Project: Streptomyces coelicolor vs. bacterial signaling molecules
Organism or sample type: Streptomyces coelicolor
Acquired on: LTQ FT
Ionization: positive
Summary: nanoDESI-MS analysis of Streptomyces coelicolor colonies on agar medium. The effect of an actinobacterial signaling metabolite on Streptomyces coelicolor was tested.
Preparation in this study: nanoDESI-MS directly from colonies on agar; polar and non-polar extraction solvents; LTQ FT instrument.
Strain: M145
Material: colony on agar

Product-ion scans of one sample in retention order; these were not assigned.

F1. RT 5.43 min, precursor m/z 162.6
(59.8, 100);
(84.9, 3);
(102.0, 18);
(102.9, 75);
(118.0, 3);
(134.0, 5);
(144.0, 10);
(145.0, 9);
(145.9, 4)

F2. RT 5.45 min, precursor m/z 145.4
(59.9, 9);
(86.9, 10);
(97.0, 49);
(97.9, 8);
(98.9, 21);
(103.0, 6);
(128.0, 100);
(129.1, 22);
(136.9, 6)

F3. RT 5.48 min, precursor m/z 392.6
(161.0, 12);
(175.0, 27);
(226.1, 5);
(230.2, 19);
(238.2, 23);
(239.1, 17);
(240.1, 5);
(252.1, 41);
(253.1, 21);
(266.2, 6);
(278.1, 6);
(280.2, 7);
(281.1, 10);
(292.1, 10);
(294.2, 7);
(295.2, 47);
(296.2, 9);
(306.2, 11);
(320.2, 12);
(334.2, 8);
(335.3, 5);
(348.2, 6);
(360.2, 17);
(361.3, 6);
(375.3, 14);
(376.3, 7);
(377.2, 100);
(378.2, 26)

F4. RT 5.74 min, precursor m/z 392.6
(161.0, 10);
(175.0, 29);
(230.1, 20);
(238.1, 16);
(239.1, 17);
(240.0, 5);
(252.0, 41);
(253.1, 20);
(254.1, 5);
(264.1, 5);
(266.2, 6);
(278.2, 5);
(280.1, 7);
(281.1, 9);
(292.1, 9);
(295.2, 39);
(296.3, 10);
(306.2, 9);
(309.2, 5);
(320.2, 8);
(321.2, 5);
(334.1, 10);
(348.2, 8);
(360.3, 18);
(375.2, 16);
(376.2, 6);
(377.2, 100);
(378.2, 26)

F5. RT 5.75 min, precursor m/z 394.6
(120.7, 7);
(161.5, 13);
(175.9, 15);
(177.0, 5);
(219.8, 6);
(222.6, 8);
(232.8, 12);
(238.5, 55);
(239.1, 61);
(239.8, 55);
(240.9, 12);
(252.3, 26);
(252.8, 63);
(253.7, 43);
(254.7, 10);
(280.6, 9);
(294.6, 7);
(295.6, 13);
(296.6, 20);
(308.6, 11);
(336.6, 11);
(361.6, 11);
(362.6, 29);
(376.6, 8);
(377.7, 31);
(378.6, 69);
(379.4, 100);
(380.3, 19)

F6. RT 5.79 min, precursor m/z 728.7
(283.2, 3);
(284.2, 2);
(303.3, 3);
(319.2, 100);
(320.4, 8);
(401.3, 58);
(402.1, 4);
(409.3, 73);
(410.3, 10);
(519.4, 11);
(524.8, 3);
(527.5, 70);
(528.6, 8);
(529.6, 5);
(599.4, 2);
(609.4, 94);
(610.4, 10);
(611.7, 5);
(684.3, 11);
(685.4, 3);
(706.9, 3);
(709.5, 11);
(710.5, 7)

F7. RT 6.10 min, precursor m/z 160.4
(74.1, 2);
(83.9, 4);
(99.0, 4);
(100.0, 7);
(101.0, 4);
(112.9, 70);
(114.0, 56);
(115.0, 7);
(116.0, 3);
(116.9, 12);
(117.9, 14);
(130.3, 3);
(131.9, 100);
(133.0, 8);
(142.0, 5);
(142.9, 8);
(144.0, 2);
(151.4, 5)

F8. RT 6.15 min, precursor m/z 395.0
(120.0, 3);
(134.0, 3);
(148.0, 3);
(161.0, 6);
(175.0, 6);
(219.0, 3);
(222.1, 3);
(232.2, 5);
(238.0, 28);
(239.0, 22);
(240.0, 5);
(252.0, 19);
(253.1, 12);
(254.2, 3);
(280.1, 3);
(308.2, 3);
(336.2, 3);
(362.2, 8);
(377.3, 9);
(378.3, 4);
(379.3, 100);
(380.3, 26);
(381.3, 2)

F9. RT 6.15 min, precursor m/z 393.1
(120.1, 7);
(147.9, 8);
(161.0, 16);
(175.1, 26);
(224.1, 6);
(226.2, 5);
(230.1, 11);
(232.2, 6);
(238.1, 46);
(239.0, 32);
(252.1, 49);
(253.2, 23);
(280.2, 7);
(281.3, 4);
(292.1, 4);
(294.2, 8);
(295.1, 29);
(296.1, 10);
(306.1, 9);
(308.1, 6);
(334.3, 4);
(360.3, 10);
(361.2, 4);
(362.2, 9);
(375.3, 16);
(377.3, 68);
(378.2, 13);
(379.3, 100)

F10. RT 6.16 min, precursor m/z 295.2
(119.9, 16);
(134.1, 14);
(135.1, 37);
(135.8, 8);
(148.1, 35);
(149.0, 5);
(159.8, 6);
(161.0, 60);
(162.1, 9);
(171.9, 3);
(186.1, 4);
(208.9, 2);
(226.3, 7);
(252.0, 100);
(253.1, 27);
(254.1, 3);
(266.1, 4);
(267.2, 11);
(277.7, 3);
(278.3, 6);
(279.2, 4);
(280.2, 4)

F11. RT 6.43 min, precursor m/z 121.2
(57.9, 9);
(58.8, 19);
(60.0, 3);
(73.9, 14);
(92.9, 5);
(101.9, 100);
(102.9, 14);
(108.9, 2)

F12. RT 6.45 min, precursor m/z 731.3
(283.2, 3);
(284.3, 3);
(305.2, 2);
(319.3, 90);
(320.2, 15);
(329.5, 2);
(383.3, 2);
(395.2, 2);
(401.2, 54);
(402.2, 14);
(411.2, 80);
(412.2, 18);
(413.2, 6);
(484.3, 3);
(519.3, 24);
(520.4, 8);
(529.4, 70);
(530.5, 22);
(531.5, 5);
(611.4, 100);
(612.4, 29);
(613.3, 9);
(687.5, 2);
(711.5, 11);
(712.5, 5)

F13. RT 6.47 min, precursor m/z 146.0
(60.0, 6);
(86.1, 8);
(86.9, 8);
(96.9, 40);
(98.0, 10);
(99.0, 15);
(101.0, 4);
(102.0, 3);
(102.9, 12);
(118.0, 5);
(128.0, 100);
(129.0, 20)

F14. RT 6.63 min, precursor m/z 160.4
(84.0, 2);
(101.0, 3);
(112.9, 10);
(113.8, 19);
(115.0, 8);
(116.0, 5);
(118.0, 5);
(130.2, 3);
(131.0, 3);
(131.9, 100);
(133.0, 9);
(142.0, 4);
(142.9, 13);
(144.1, 4);
(151.5, 5)

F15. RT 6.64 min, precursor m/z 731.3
(283.1, 3);
(284.3, 4);
(319.2, 94);
(320.3, 6);
(329.4, 3);
(383.3, 3);
(401.3, 50);
(402.2, 4);
(403.3, 3);
(411.3, 80);
(412.4, 7);
(413.3, 4);
(484.4, 3);
(519.5, 4);
(529.4, 89);
(530.5, 8);
(531.4, 3);
(610.8, 4);
(611.3, 100);
(612.4, 8);
(613.4, 5);
(711.5, 3)

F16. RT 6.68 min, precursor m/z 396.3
(120.1, 3);
(161.1, 5);
(162.1, 3);
(175.2, 3);
(176.2, 3);
(219.3, 3);
(222.2, 3);
(223.2, 3);
(232.3, 3);
(233.3, 4);
(238.2, 16);
(239.2, 34);
(240.2, 15);
(241.2, 2);
(252.2, 10);
(253.2, 19);
(254.2, 9);
(309.2, 3);
(337.3, 3);
(363.3, 11);
(364.4, 3);
(378.4, 10);
(379.4, 9);
(380.4, 100);
(381.3, 14)

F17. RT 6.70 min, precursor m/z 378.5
(133.8, 17);
(160.9, 16);
(218.3, 15);
(219.2, 39);
(222.1, 17);
(223.0, 43);
(225.2, 20);
(226.1, 19);
(234.9, 21);
(236.0, 100);
(237.1, 94);
(238.1, 73);
(239.2, 33);
(249.0, 22);
(250.2, 20);
(251.1, 19);
(252.0, 42);
(270.1, 18);
(278.2, 18);
(280.2, 20);
(280.9, 17);
(320.2, 19);
(321.5, 27);
(349.9, 23);
(360.3, 20);
(361.3, 45);
(362.2, 66);
(363.1, 21)

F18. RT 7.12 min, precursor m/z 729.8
(283.2, 3);
(284.2, 3);
(319.2, 93);
(320.3, 6);
(329.3, 4);
(401.2, 65);
(402.3, 6);
(409.4, 5);
(410.2, 7);
(411.2, 100);
(484.6, 3);
(519.4, 13);
(527.5, 3);
(528.4, 11);
(529.4, 81);
(609.4, 4);
(610.4, 14);
(611.4, 86);
(612.5, 2);
(685.3, 9);
(711.6, 8)

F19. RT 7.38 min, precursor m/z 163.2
(59.9, 96);
(84.9, 7);
(102.0, 27);
(102.9, 100);
(104.9, 5);
(116.0, 4);
(121.1, 3);
(121.9, 3);
(133.1, 4);
(135.1, 4);
(144.1, 16);
(145.0, 12);
(146.1, 18)

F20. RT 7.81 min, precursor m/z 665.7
(338.1, 8);
(341.2, 6);
(423.2, 12);
(465.2, 15);
(476.2, 13);
(477.3, 10);
(480.3, 14);
(493.2, 21);
(505.2, 9);
(507.3, 8);
(520.2, 15);
(521.2, 10);
(523.2, 100);
(524.3, 21);
(538.2, 20);
(549.3, 9);
(550.3, 17);
(567.4, 18);
(568.4, 6);
(590.3, 29);
(591.3, 8);
(603.3, 9);
(605.3, 82);
(606.3, 25);
(619.3, 53);
(620.3, 17);
(647.3, 80);
(648.3, 23)

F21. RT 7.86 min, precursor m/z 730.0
(283.2, 4);
(284.3, 3);
(319.2, 99);
(320.2, 11);
(329.4, 2);
(383.3, 3);
(401.3, 66);
(402.3, 8);
(409.4, 3);
(410.3, 2);
(411.2, 100);
(412.2, 14);
(519.3, 28);
(520.4, 3);
(528.5, 5);
(529.4, 68);
(530.4, 10);
(610.4, 7);
(611.4, 89);
(612.5, 18);
(711.5, 13)

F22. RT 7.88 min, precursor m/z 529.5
(201.1, 30);
(202.1, 2);
(329.3, 77);
(410.3, 13);
(411.2, 100)

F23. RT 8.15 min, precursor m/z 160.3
(74.0, 2);
(74.9, 4);
(98.9, 7);
(100.0, 6);
(112.9, 100);
(113.9, 17);
(114.9, 30);
(116.9, 17);
(132.0, 18);
(133.0, 3);
(141.0, 3);
(142.0, 2)

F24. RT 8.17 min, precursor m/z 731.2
(219.2, 3);
(283.1, 4);
(319.2, 94);
(320.3, 15);
(329.3, 2);
(383.3, 3);
(384.3, 2);
(401.2, 57);
(402.2, 19);
(411.2, 76);
(412.2, 27);
(519.3, 21);
(520.5, 10);
(521.3, 3);
(529.4, 62);
(530.0, 5);
(530.5, 19);
(531.4, 6);
(611.4, 100);
(612.4, 36);
(613.4, 7);
(625.4, 2);
(687.5, 2);
(711.4, 8);
(712.4, 7);
(713.3, 3)

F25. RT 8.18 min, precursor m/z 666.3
(341.2, 9);
(423.2, 13);
(465.2, 16);
(476.2, 11);
(477.2, 12);
(480.2, 14);
(493.2, 23);
(505.2, 11);
(520.2, 16);
(521.2, 9);
(523.2, 100);
(524.2, 27);
(538.2, 18);
(549.3, 9);
(550.4, 23);
(567.3, 19);
(590.3, 31);
(591.4, 10);
(603.3, 10);
(605.3, 89);
(606.3, 25);
(607.3, 10);
(619.3, 52);
(620.3, 18);
(621.4, 9);
(647.3, 84);
(648.3, 24);
(649.3, 11)

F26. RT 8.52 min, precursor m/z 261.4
(86.0, 3);
(117.9, 100);
(119.0, 18);
(129.1, 3);
(132.0, 17);
(136.1, 3);
(161.1, 3);
(163.1, 5);
(175.0, 2);
(182.1, 3);
(201.2, 2);
(233.1, 3);
(242.2, 3);
(243.2, 9);
(244.2, 6)

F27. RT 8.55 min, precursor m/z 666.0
(423.2, 12);
(465.2, 15);
(476.3, 9);
(477.2, 10);
(478.2, 8);
(480.2, 15);
(493.2, 21);
(505.2, 9);
(507.2, 9);
(520.2, 17);
(521.3, 9);
(522.3, 8);
(523.2, 100);
(524.2, 23);
(538.2, 22);
(549.3, 7);
(550.3, 18);
(567.3, 17);
(590.3, 23);
(603.3, 8);
(605.3, 87);
(606.3, 23);
(607.4, 8);
(619.3, 46);
(620.3, 17);
(647.3, 78);
(648.3, 22);
(649.2, 8)

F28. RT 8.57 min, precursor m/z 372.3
(117.9, 19);
(191.9, 5);
(254.1, 100);
(255.1, 12)

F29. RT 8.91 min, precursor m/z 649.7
(307.1, 12);
(319.2, 8);
(325.1, 23);
(365.2, 8);
(407.2, 11);
(447.2, 12);
(449.3, 14);
(460.3, 11);
(461.2, 10);
(464.3, 9);
(477.2, 19);
(489.2, 24);
(504.2, 13);
(505.2, 8);
(507.2, 76);
(508.3, 17);
(522.3, 15);
(549.3, 13);
(550.4, 15);
(567.3, 17);
(574.3, 20);
(587.4, 9);
(589.3, 47);
(590.3, 16);
(603.3, 50);
(604.3, 15);
(631.4, 100);
(632.4, 31)

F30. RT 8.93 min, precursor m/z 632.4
(296.0, 11);
(322.0, 10);
(340.1, 13);
(377.2, 11);
(391.3, 12);
(407.3, 13);
(421.4, 23);
(431.2, 17);
(437.5, 13);
(447.1, 12);
(448.4, 12);
(449.2, 86);
(450.3, 27);
(464.3, 100);
(465.3, 31);
(487.4, 16);
(489.3, 20);
(531.2, 18);
(532.4, 28);
(560.3, 11);
(561.4, 32);
(571.2, 28);
(585.4, 10);
(587.3, 20);
(590.4, 16);
(613.3, 51);
(614.3, 24);
(615.5, 20)

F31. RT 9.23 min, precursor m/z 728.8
(284.3, 4);
(319.2, 100);
(383.4, 3);
(385.5, 3);
(394.8, 2);
(401.3, 94);
(402.4, 3);
(409.3, 14);
(410.4, 4);
(411.2, 93);
(426.5, 2);
(462.5, 2);
(519.4, 35);
(527.5, 9);
(528.5, 3);
(529.4, 62);
(576.8, 2);
(609.5, 20);
(610.5, 4);
(611.4, 61);
(685.4, 4);
(700.7, 2);
(710.5, 3);
(711.5, 14)

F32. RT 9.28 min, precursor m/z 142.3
(73.9, 9);
(75.0, 40);
(95.9, 12);
(97.0, 100);
(100.9, 15)

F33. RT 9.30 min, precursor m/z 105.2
(57.9, 8);
(59.9, 100);
(83.9, 4);
(85.9, 25);
(86.8, 64);
(87.9, 12);
(92.5, 6);
(101.4, 2)

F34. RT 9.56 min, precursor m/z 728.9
(319.2, 100);
(385.0, 6);
(401.3, 64);
(402.2, 9);
(409.3, 68);
(410.2, 4);
(484.4, 3);
(519.4, 6);
(527.5, 57);
(528.5, 16);
(529.7, 6);
(543.5, 4);
(581.3, 3);
(599.4, 9);
(609.4, 75);
(610.4, 18);
(611.5, 14);
(684.4, 59);
(685.4, 26);
(695.4, 3);
(709.3, 32);
(710.3, 48);
(711.3, 11);
(716.0, 4)

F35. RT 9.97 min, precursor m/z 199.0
(137.9, 11);
(145.0, 2);
(154.0, 100);
(155.0, 16);
(163.0, 22);
(180.0, 79);
(181.0, 48);
(182.1, 2)
